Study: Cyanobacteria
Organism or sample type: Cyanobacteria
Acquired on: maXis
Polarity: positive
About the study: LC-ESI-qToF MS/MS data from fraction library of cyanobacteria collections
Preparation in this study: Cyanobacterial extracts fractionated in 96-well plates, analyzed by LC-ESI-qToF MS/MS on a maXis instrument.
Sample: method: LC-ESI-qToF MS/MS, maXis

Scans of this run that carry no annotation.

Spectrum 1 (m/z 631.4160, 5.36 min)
{226.9481, 64}
{293.2090, 1000}
{294.2117, 157}
{357.2042, 63}
{358.2131, 40}
{361.1955, 325}
{362.1975, 61}

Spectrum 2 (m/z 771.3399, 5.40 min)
{179.0170, 128}
{195.0617, 99}
{213.0713, 95}
{223.1001, 116}
{226.9563, 95}
{245.1500, 87}
{279.1978, 101}
{282.1049, 91}
{293.2099, 140}
{299.1090, 156}
{311.1344, 101}
{323.1524, 85}
{367.1327, 95}
{381.1538, 83}
{385.1613, 146}
{393.2693, 120}
{409.2006, 85}
{410.1902, 122}
{426.1310, 87}
{454.1786, 95}
{467.1826, 205}
{471.1846, 142}
{482.2062, 87}
{485.2076, 110}
{488.0540, 97}
{502.2788, 101}
{553.2220, 89}
{568.1122, 110}
{571.2454, 150}
{572.2460, 101}
{581.2580, 178}
{582.3030, 89}
{591.6526, 97}
{667.3139, 116}
{707.4944, 87}
{771.3410, 1000}

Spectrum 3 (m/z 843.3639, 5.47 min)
{195.0605, 60}
{213.0754, 56}
{223.0933, 64}
{281.1019, 104}
{293.0880, 49}
{294.3193, 49}
{299.1005, 66}
{301.1774, 64}
{309.1266, 94}
{367.1340, 75}
{368.1426, 75}
{385.1416, 49}
{395.1682, 91}
{396.1841, 61}
{428.2789, 49}
{471.1874, 111}
{472.1847, 49}
{481.2086, 164}
{482.2060, 54}
{532.0580, 56}
{539.2089, 62}
{557.2175, 68}
{557.2921, 63}
{567.2413, 82}
{568.2532, 64}
{643.2564, 100}
{644.2664, 87}
{653.2778, 52}
{654.2891, 71}
{658.3171, 61}
{703.7574, 52}
{729.2886, 86}
{739.3217, 157}
{798.5121, 49}
{829.5204, 55}
{843.3603, 1000}

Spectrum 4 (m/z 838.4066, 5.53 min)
{155.0722, 585}
{173.0807, 208}
{213.0755, 302}
{281.1009, 212}
{282.1087, 217}
{299.1036, 349}
{301.1728, 212}
{309.1294, 340}
{361.2378, 250}
{367.1332, 674}
{368.1517, 208}
{382.1400, 250}
{384.8565, 283}
{385.1400, 264}
{395.1690, 703}
{433.1936, 203}
{453.1723, 377}
{471.1840, 505}
{481.2051, 1000}
{481.2581, 236}
{482.2147, 217}
{490.8762, 236}
{539.2306, 236}
{557.2197, 335}
{567.2394, 759}
{588.3119, 198}
{598.9606, 203}
{613.2729, 203}
{618.7510, 222}
{653.2745, 538}
{662.5255, 264}
{680.1873, 212}
{693.3621, 217}
{729.3243, 250}
{739.3159, 297}
{838.3975, 250}

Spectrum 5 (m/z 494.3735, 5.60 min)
{138.1353, 42}
{163.9641, 44}
{169.1165, 55}
{232.1429, 44}
{293.1390, 40}
{303.2257, 41}
{304.2126, 68}
{305.2235, 43}
{305.8965, 44}
{306.7798, 40}
{309.1703, 90}
{309.2315, 52}
{309.7253, 88}
{313.2141, 42}
{316.2168, 47}
{318.2299, 335}
{318.7313, 134}
{319.2351, 40}
{319.7224, 40}
{327.1840, 104}
{327.2378, 86}
{327.7332, 51}
{332.1868, 46}
{336.2420, 1000}
{336.7430, 353}
{337.2407, 127}
{338.7421, 51}
{340.7402, 41}
{348.1312, 48}
{418.2146, 62}
{494.3782, 41}

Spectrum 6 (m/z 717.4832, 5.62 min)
{146.9838, 46}
{149.0103, 49}
{185.9807, 45}
{197.1188, 50}
{254.0898, 45}
{265.1657, 48}
{291.1587, 109}
{309.1744, 300}
{315.1978, 50}
{317.2089, 57}
{327.1878, 177}
{328.1947, 55}
{336.2365, 56}
{337.0765, 51}
{339.2518, 172}
{345.1879, 75}
{363.2385, 45}
{381.1507, 49}
{399.2093, 57}
{401.1422, 47}
{401.1696, 72}
{401.2228, 1000}
{402.2250, 384}
{403.2590, 45}
{404.2311, 73}
{405.1651, 49}
{414.2802, 51}
{419.2348, 114}
{420.2012, 45}
{421.2334, 398}
{422.2334, 180}
{511.3346, 44}
{625.4363, 80}
{626.5492, 61}
{715.4078, 49}
{717.4811, 82}

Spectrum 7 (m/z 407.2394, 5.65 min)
{162.9464, 62}
{167.0495, 85}
{175.0320, 59}
{177.0866, 51}
{178.1715, 63}
{189.0466, 59}
{194.0543, 66}
{217.1905, 53}
{243.1725, 75}
{285.1827, 72}
{293.1562, 66}
{303.1841, 78}
{309.1250, 62}
{315.1906, 55}
{334.1814, 55}
{339.2510, 1000}
{340.2517, 156}
{341.2561, 98}
{343.2210, 59}
{361.2269, 98}
{362.2302, 85}
{379.1817, 58}
{387.2608, 74}
{390.1227, 81}

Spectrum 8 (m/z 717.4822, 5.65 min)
{146.9801, 89}
{191.1128, 81}
{221.0541, 156}
{222.1440, 92}
{223.0488, 97}
{255.1695, 83}
{283.1362, 83}
{291.1627, 150}
{299.1740, 85}
{309.1768, 271}
{310.1749, 94}
{315.2227, 81}
{319.2316, 159}
{321.1423, 336}
{322.1450, 150}
{322.1814, 83}
{327.1902, 303}
{328.1835, 122}
{336.2401, 81}
{339.2533, 198}
{340.2652, 129}
{400.2517, 80}
{401.2204, 767}
{402.2266, 205}
{403.2509, 142}
{407.1786, 136}
{420.4073, 85}
{421.2296, 1000}
{421.7387, 85}
{422.2350, 274}
{450.4417, 89}
{515.3433, 104}
{565.7957, 81}
{625.4409, 115}
{626.4744, 83}
{717.4822, 143}

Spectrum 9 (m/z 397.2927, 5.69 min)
{98.9831, 90}
{100.1150, 98}
{101.1012, 116}
{107.0847, 116}
{113.0250, 112}
{119.0872, 110}
{169.0802, 84}
{171.0862, 86}
{185.1237, 116}
{197.1104, 88}
{199.0721, 303}
{211.1294, 84}
{215.0952, 118}
{254.1904, 88}
{255.1946, 102}
{266.1872, 90}
{283.1892, 140}
{283.2292, 92}
{293.2047, 253}
{295.1831, 202}
{299.1588, 250}
{312.2362, 98}
{316.1804, 104}
{317.2116, 232}
{318.2078, 202}
{319.2189, 118}
{320.2205, 90}
{321.1829, 100}
{321.2446, 164}
{323.2239, 120}
{337.2083, 98}
{338.2060, 98}
{351.1769, 144}
{353.2220, 168}
{379.2821, 156}
{397.2919, 1000}

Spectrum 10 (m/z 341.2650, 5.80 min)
{95.0916, 101}
{151.0749, 75}
{161.0260, 60}
{163.1163, 85}
{165.1664, 89}
{166.0372, 62}
{167.0900, 75}
{172.9813, 78}
{184.1176, 70}
{220.2099, 65}
{275.2062, 106}
{285.0981, 65}
{299.1769, 65}
{305.2559, 76}
{321.2290, 81}
{325.2043, 59}
{326.2675, 65}
{327.1777, 104}
{327.2139, 50}
{339.1902, 1000}
{339.2488, 512}
{341.2672, 192}

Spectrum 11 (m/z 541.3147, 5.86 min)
{165.1254, 84}
{191.1069, 102}
{193.0764, 73}
{216.1032, 94}
{219.1007, 77}
{226.9711, 71}
{229.9583, 96}
{231.0945, 80}
{265.1343, 75}
{266.1512, 96}
{269.1679, 77}
{293.1385, 86}
{301.1388, 103}
{317.1799, 84}
{365.1405, 88}
{367.2199, 90}
{369.1561, 96}
{371.2239, 88}
{376.1871, 67}
{399.3428, 84}
{433.2196, 102}
{439.1539, 107}
{451.5353, 73}
{455.1628, 77}
{457.8673, 88}
{488.0407, 105}
{488.5109, 100}
{520.1425, 67}
{523.3076, 222}
{524.2944, 52}
{525.3179, 79}
{525.4074, 67}
{526.4572, 67}
{526.8409, 69}
{541.3138, 1000}

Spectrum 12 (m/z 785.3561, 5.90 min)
{109.1063, 73}
{137.0612, 68}
{237.1124, 75}
{295.1095, 75}
{299.1162, 151}
{308.8936, 71}
{311.2242, 78}
{313.1227, 122}
{314.1417, 75}
{323.1446, 71}
{337.1652, 75}
{355.0309, 87}
{366.2179, 71}
{367.1631, 75}
{367.2546, 75}
{381.1589, 115}
{382.1570, 76}
{387.1481, 75}
{395.1669, 75}
{396.1700, 81}
{399.1650, 136}
{423.1996, 112}
{425.1907, 88}
{455.1377, 73}
{469.2271, 93}
{482.2062, 100}
{495.2110, 204}
{499.2154, 121}
{509.2390, 149}
{595.2664, 139}
{627.3356, 87}
{634.7501, 88}
{657.2700, 80}
{681.3092, 119}
{735.7543, 105}
{785.3547, 1000}
